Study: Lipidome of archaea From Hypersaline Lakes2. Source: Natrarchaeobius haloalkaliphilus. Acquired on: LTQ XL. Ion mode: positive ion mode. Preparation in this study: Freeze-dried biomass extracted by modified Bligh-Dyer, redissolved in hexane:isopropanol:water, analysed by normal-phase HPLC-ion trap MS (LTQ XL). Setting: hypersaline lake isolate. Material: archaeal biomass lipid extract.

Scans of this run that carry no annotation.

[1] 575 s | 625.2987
281.180 11
282.221 3
367.225 74
368.215 12
369.348 5
393.312 6
453.179 71
454.277 17
455.336 3
539.288 100
540.344 24
541.359 2
566.711 3
579.591 2
587.325 3
588.513 3
589.412 5
605.562 11
606.401 12
607.521 14
608.681 4
622.545 2
623.413 10

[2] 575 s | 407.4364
111.102 4
134.161 4
169.089 2
177.162 17
195.247 3
211.262 3
213.089 6
221.197 7
239.157 93
240.280 14
257.285 28
301.238 25
302.275 5
319.360 6
360.383 100
361.402 27
363.449 10
387.317 3
388.815 7
389.434 13
390.397 4
391.443 5
405.392 4

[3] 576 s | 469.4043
165.194 7
228.151 3
237.115 3
255.289 7
257.324 4
277.271 5
283.269 12
284.289 6
299.116 3
315.290 100
316.190 15
319.304 8
323.036 6
335.221 5
341.242 10
353.392 3
361.395 4
363.231 8
378.769 5
397.358 51
407.385 12
408.431 4
409.320 6
411.315 6
421.303 4
423.507 5
425.344 5
431.479 9
433.368 22
435.020 15
449.410 33
450.442 76
451.350 74
452.416 46
453.396 8
467.513 27

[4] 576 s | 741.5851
233.278 4
287.240 4
369.455 6
421.435 5
451.508 8
493.445 5
495.533 4
511.402 11
513.683 5
517.479 8
529.465 13
545.498 9
549.603 4
563.551 12
581.373 21
582.540 5
635.644 4
647.634 5
648.562 4
649.716 9
664.666 5
665.589 6
669.756 7
682.555 9
683.647 11
687.620 34
688.611 10
703.563 5
705.084 16
705.704 52
706.681 16
721.757 21
723.117 36
723.735 100
724.614 32
739.527 11

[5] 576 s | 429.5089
111.107 2
129.122 4
179.206 4
197.219 2
215.231 100
216.228 11
233.254 2
283.323 7
343.344 7
344.260 2
366.317 2
382.313 12
383.287 3
393.399 6
397.382 20
398.339 4
409.305 7
410.304 5
411.250 16
412.286 7
413.345 5
427.410 6
429.503 6

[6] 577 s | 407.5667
89.058 13
97.102 3
133.157 39
134.115 2
177.176 12
195.154 3
213.190 4
221.188 6
239.257 62
240.210 6
257.271 16
301.223 15
302.321 3
319.316 3
360.425 100
361.378 23
362.363 3
363.347 7
389.323 13
390.256 4
391.326 4
405.312 3

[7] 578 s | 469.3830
121.059 3
132.958 7
199.055 4
233.169 3
243.276 3
255.241 4
283.256 8
284.163 5
285.303 8
289.200 4
303.371 3
315.238 100
316.339 13
323.274 4
337.362 4
363.292 10
367.439 4
391.303 4
397.343 33
407.442 8
408.400 5
409.484 11
410.431 4
413.002 5
423.362 3
425.454 4
431.389 9
433.236 28
434.206 7
435.333 4
449.432 39
450.381 64
451.462 79
452.403 32
453.349 9
467.471 18

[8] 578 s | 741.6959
207.175 5
225.251 14
369.439 6
384.389 4
447.376 5
451.500 7
455.379 4
495.467 4
511.425 8
513.539 5
517.544 7
523.688 4
529.508 9
545.504 5
549.554 5
563.559 11
581.515 17
582.574 4
647.556 5
649.677 6
665.596 5
669.636 6
681.775 5
682.566 6
683.527 9
687.576 26
688.586 7
703.590 4
704.658 5
705.662 54
706.649 16
721.659 13
722.835 15
723.728 100
724.657 36
739.604 7

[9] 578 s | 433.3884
141.187 3
155.084 7
215.268 11
237.275 3
239.260 24
241.043 18
259.226 9
265.208 3
279.233 3
283.185 5
303.296 3
325.345 3
326.969 24
341.166 3
345.294 23
347.316 3
357.364 4
371.233 5
372.738 4
373.403 7
375.367 6
376.317 3
377.395 3
379.469 4
388.668 8
395.370 10
397.236 36
398.238 3
399.290 9
413.283 54
414.366 33
415.382 100
416.386 27
417.367 62
418.126 6
431.404 31

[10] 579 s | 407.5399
134.075 3
151.159 3
169.178 2
177.199 12
213.199 4
221.185 6
239.268 62
240.186 7
257.285 16
301.161 14
302.284 2
319.397 3
360.418 100
361.445 24
362.418 3
363.376 6
387.385 2
389.398 19
390.402 6
391.351 5
405.326 5

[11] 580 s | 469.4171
165.208 5
169.202 5
177.220 5
209.173 8
261.204 6
275.340 5
283.117 14
284.314 10
285.205 7
313.384 10
315.340 97
316.298 22
317.278 4
319.215 6
341.316 9
342.411 4
363.260 9
373.323 6
379.335 5
383.439 7
397.299 41
399.291 5
411.497 4
419.072 4
431.511 4
432.694 9
433.341 33
434.230 7
435.278 17
449.366 45
450.423 69
451.370 100
452.360 55
453.458 8
457.703 8
467.430 32

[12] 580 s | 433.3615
155.004 9
197.001 3
216.238 6
217.224 9
240.939 29
241.873 3
243.151 3
251.238 3
259.012 10
275.296 6
283.325 6
287.358 3
317.289 6
327.004 31
333.338 4
345.163 45
346.242 6
347.308 4
371.143 6
373.289 11
374.179 3
375.350 7
380.677 4
389.728 6
395.328 13
397.313 16
398.226 5
399.240 12
402.917 6
413.344 69
414.410 32
415.401 100
416.400 38
417.324 48
418.191 11
431.404 30

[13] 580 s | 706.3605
155.136 4
240.950 6
326.878 18
345.209 11
346.268 2
411.799 2
412.866 15
413.868 3
431.241 20
432.301 4
498.206 4
498.962 25
500.092 5
517.280 14
518.327 4
584.210 5
584.977 21
586.084 6
603.272 27
604.354 8
669.369 2
671.003 18
672.026 6
686.839 3
687.575 11
689.198 100
690.215 22

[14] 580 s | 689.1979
155.086 6
240.871 14
259.313 7
325.748 2
326.913 31
345.220 20
412.177 9
412.886 32
414.011 3
431.221 54
497.145 2
498.080 11
498.852 66
500.027 6
517.261 44
584.172 9
585.129 72
586.283 6
599.295 2
603.183 100
604.239 13
607.689 3
653.729 3
662.328 2
669.625 7
670.279 3
670.974 54
671.958 4
672.627 3
687.658 5

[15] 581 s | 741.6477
291.282 4
353.403 4
369.456 5
384.308 4
451.437 4
455.378 6
493.462 7
511.543 5
517.571 7
521.157 4
529.439 9
545.455 6
549.544 4
563.482 10
581.452 20
582.513 4
635.541 5
647.659 4
649.646 7
664.500 4
665.586 4
669.781 6
681.671 7
682.571 9
683.562 7
687.590 17
688.769 6
703.622 5
704.764 9
705.721 47
706.695 12
721.564 19
722.710 17
723.607 100
724.622 36
739.628 10

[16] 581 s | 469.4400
133.065 4
175.188 4
177.121 3
219.235 6
239.176 7
249.162 4
255.254 6
281.332 4
283.276 16
284.126 5
285.265 9
315.294 100
316.297 10
319.265 4
323.156 3
363.413 14
366.390 4
383.347 4
393.359 4
397.350 38
407.331 8
409.077 4
410.132 3
411.243 4
423.495 6
430.922 8
433.249 29
434.331 3
435.422 6
437.488 8
449.456 42
450.512 40
451.468 71
452.472 32
453.369 9
467.474 34

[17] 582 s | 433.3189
155.105 18
165.069 3
173.156 6
217.268 8
240.894 19
241.998 4
259.164 17
301.320 4
326.984 39
345.159 46
346.283 14
349.378 4
353.317 3
357.366 3
361.251 4
371.337 8
373.370 5
375.344 7
378.320 3
388.335 7
389.267 7
395.397 12
396.650 8
397.330 17
398.414 9
399.289 8
400.381 4
403.356 4
413.293 72
414.357 31
415.391 100
416.461 33
417.424 43
418.259 14
424.845 4
431.442 21

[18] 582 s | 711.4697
277.231 6
278.261 2
281.262 6
367.258 36
368.374 12
369.395 2
453.272 79
454.270 19
455.431 5
479.480 2
539.341 64
540.386 18
541.460 2
606.265 3
625.359 100
626.400 31
627.437 6
673.450 3
674.493 3
675.370 3
691.540 4
692.321 12
693.588 7
694.691 4
709.458 6

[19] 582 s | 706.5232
155.067 4
240.943 7
259.118 2
326.917 18
328.046 2
345.099 13
346.187 2
412.424 7
413.095 13
414.182 2
431.107 21
432.200 4
498.218 6
499.000 27
500.131 4
517.257 15
518.380 4
584.185 4
585.024 24
585.980 7
603.213 34
604.264 10
671.011 21
672.028 5
687.299 7
689.174 100
690.192 34

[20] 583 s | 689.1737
155.120 7
240.888 17
259.221 6
326.265 4
326.957 42
327.934 3
345.162 33
411.890 6
412.920 41
431.300 48
432.280 3
443.363 4
496.918 2
498.256 14
498.913 68
500.068 5
517.172 44
584.336 19
584.991 90
586.069 6
603.245 100
604.145 3
663.556 5
669.667 5
670.273 3
671.013 63
672.248 4

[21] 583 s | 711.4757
277.202 9
281.216 11
367.286 38
368.342 9
453.310 85
454.389 18
455.308 3
539.366 75
540.349 22
541.377 2
625.378 100
626.463 38
627.432 4
674.912 2
692.111 14
693.266 4
694.291 3
709.708 7

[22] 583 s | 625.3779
281.338 14
282.253 3
367.346 62
368.353 15
453.229 95
453.988 5
455.327 3
539.421 100
540.494 8
607.352 2

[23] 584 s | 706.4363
155.181 3
241.057 6
259.176 3
326.934 14
328.074 2
345.197 14
346.270 2
411.985 3
412.873 15
413.902 3
431.239 20
432.320 4
497.973 2
498.894 26
499.922 6
517.265 15
518.285 4
584.286 6
584.921 23
585.926 8
603.280 33
604.396 9
670.025 3
671.018 18
672.112 5
687.362 5
689.200 100
690.227 28

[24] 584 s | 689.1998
155.111 10
241.036 16
259.258 6
326.225 3
326.948 38
328.044 2
344.675 3
345.298 28
346.187 3
411.736 3
412.934 42
431.088 43
432.159 4
498.812 79
499.996 5
517.211 43
584.390 29
585.100 67
586.167 5
603.183 100
604.300 8
669.337 3
670.464 10
671.095 53
672.266 5

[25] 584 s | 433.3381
155.155 17
165.085 6
173.154 12
216.266 6
240.978 28
242.108 7
255.143 4
259.171 12
260.174 5
273.049 4
326.802 43
327.867 10
329.115 4
341.022 5
345.209 62
346.248 14
357.238 6
371.260 8
372.235 5
373.251 8
377.330 5
388.432 11
395.387 8
397.359 22
399.424 7
400.191 5
403.110 5
412.800 12
413.434 56
414.499 50
415.344 100
416.307 19
417.316 52
418.209 10
424.993 8
431.466 19

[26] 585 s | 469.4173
133.120 4
165.168 4
247.293 3
283.343 22
284.347 11
285.187 6
315.279 100
316.349 17
323.267 5
353.425 3
355.279 6
361.319 5
363.302 4
364.159 5
372.193 3
379.887 6
391.131 3
393.280 6
397.384 45
398.318 8
407.226 7
411.379 4
422.126 5
425.487 4
426.518 4
431.488 10
433.301 19
434.327 6
435.331 18
448.770 4
449.406 46
450.483 50
451.361 77
452.391 35
453.393 20
467.541 20

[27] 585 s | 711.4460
277.265 3
281.228 6
367.290 37
368.357 7
453.238 74
454.236 19
455.411 3
539.278 66
540.353 21
541.377 5
588.011 2
625.334 100
626.385 28
627.415 7
691.750 4
692.425 8
693.628 4
709.505 5

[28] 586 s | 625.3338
281.211 10
282.304 3
367.352 88
368.229 6
369.201 2
453.407 100
454.382 5
455.480 5
459.213 3
539.369 82
540.420 16
541.400 3

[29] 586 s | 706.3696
240.907 8
259.194 3
326.952 18
328.079 3
345.118 12
412.350 2
412.986 13
414.046 3
431.183 19
432.113 3
498.241 6
499.027 21
499.984 6
517.171 16
518.259 4
584.493 5
585.152 20
586.171 6
603.159 32
604.259 9
670.461 3
671.079 17
672.072 5
687.533 2
689.147 100
690.215 28

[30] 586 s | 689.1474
155.170 9
241.097 13
259.178 6
326.882 36
328.021 3
345.092 30
412.831 39
431.181 39
432.293 3
498.185 15
498.961 59
499.890 5
517.237 41
584.013 18
584.952 84
585.934 6
598.521 2
603.302 100
604.371 10
670.491 6
671.128 43
671.935 7

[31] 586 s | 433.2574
155.131 33
195.237 12
239.295 12
240.950 51
259.067 23
260.225 5
327.001 44
327.991 11
341.255 4
345.130 100
346.129 25
347.117 8
359.411 4
363.229 5
371.371 6
373.313 7
374.278 4
375.180 7
377.427 4
379.456 8
385.262 5
389.403 4
391.410 4
395.453 15
397.479 27
398.324 7
399.431 6
413.323 84
414.499 42
415.396 94
416.353 34
417.389 50
418.323 8
419.302 5
425.926 5
431.427 22

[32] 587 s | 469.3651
133.123 14
212.194 4
219.070 6
233.199 5
235.263 4
243.294 5
283.343 37
284.282 12
291.291 5
315.332 95
316.275 14
319.370 9
339.284 4
341.222 5
363.249 26
364.343 10
368.286 11
369.436 6
391.366 5
393.221 13
397.355 40
409.472 10
410.825 8
424.444 4
431.491 7
433.386 49
434.374 14
435.397 10
441.297 5
449.320 44
450.391 73
451.429 100
452.462 51
453.504 11
458.960 6
467.432 29

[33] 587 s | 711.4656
195.154 3
277.205 3
281.309 8
367.215 40
368.243 7
453.327 87
454.280 17
455.361 6
539.383 75
540.303 20
541.394 3
625.310 100
626.378 36
627.398 6
691.608 3
692.273 5
709.321 2

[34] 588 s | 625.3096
281.180 17
367.299 100
368.302 13
453.328 82
454.342 19
455.475 2
539.400 86
540.381 67
541.374 3
625.314 78

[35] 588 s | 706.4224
155.104 3
240.975 7
259.176 2
326.909 18
328.077 3
345.191 13
346.205 2
412.229 2
412.906 15
413.935 3
431.127 19
432.295 4
498.889 29
500.106 6
517.228 15
518.222 3
584.313 4
585.059 24
586.117 7
603.222 32
604.345 9
671.044 18
672.044 6
687.575 2
689.170 100
690.245 27

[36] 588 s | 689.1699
155.168 8
240.296 4
240.946 9
259.186 4
326.179 5
326.909 42
327.885 4
345.232 25
412.036 4
412.764 37
413.894 2
431.246 51
496.967 2
498.209 13
498.851 78
517.313 47
583.192 4
584.150 12
584.967 93
586.068 5
603.291 100
604.190 7
670.095 5
671.043 50
672.170 6

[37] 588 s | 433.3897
155.066 36
173.162 12
217.260 4
239.198 9
240.745 31
242.180 10
259.172 33
261.246 4
284.259 5
289.171 4
321.154 4
326.904 57
327.885 15
345.177 100
346.224 25
347.248 6
371.267 8
373.223 5
374.380 4
375.336 5
377.316 5
379.363 9
385.422 5
387.466 4
389.325 5
396.437 6
397.439 16
398.382 11
399.346 6
403.464 4
413.272 91
414.318 31
415.413 99
416.454 31
417.438 62
431.485 27

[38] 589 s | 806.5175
240.920 15
326.356 5
327.109 22
341.120 12
345.070 13
359.177 6
412.925 12
426.996 12
431.170 15
445.294 20
498.752 15
512.948 23
513.966 7
517.261 14
531.191 25
532.363 5
584.436 5
585.159 7
598.414 12
599.077 26
600.064 6
603.236 7
617.124 18
618.278 5
684.959 30
685.980 9
689.273 6
703.244 35
704.340 9
769.671 7
770.960 21
771.986 10
786.992 13
787.829 23
789.136 100
790.283 25

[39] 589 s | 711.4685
281.179 5
367.260 16
368.354 3
453.299 33
454.303 8
455.254 1
539.368 32
540.474 8
625.392 43
626.354 16
627.350 2
692.124 3
711.472 100

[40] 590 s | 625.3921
281.165 18
367.330 92
368.244 9
369.290 5
453.310 70
454.372 36
539.418 100
540.393 15
541.524 6
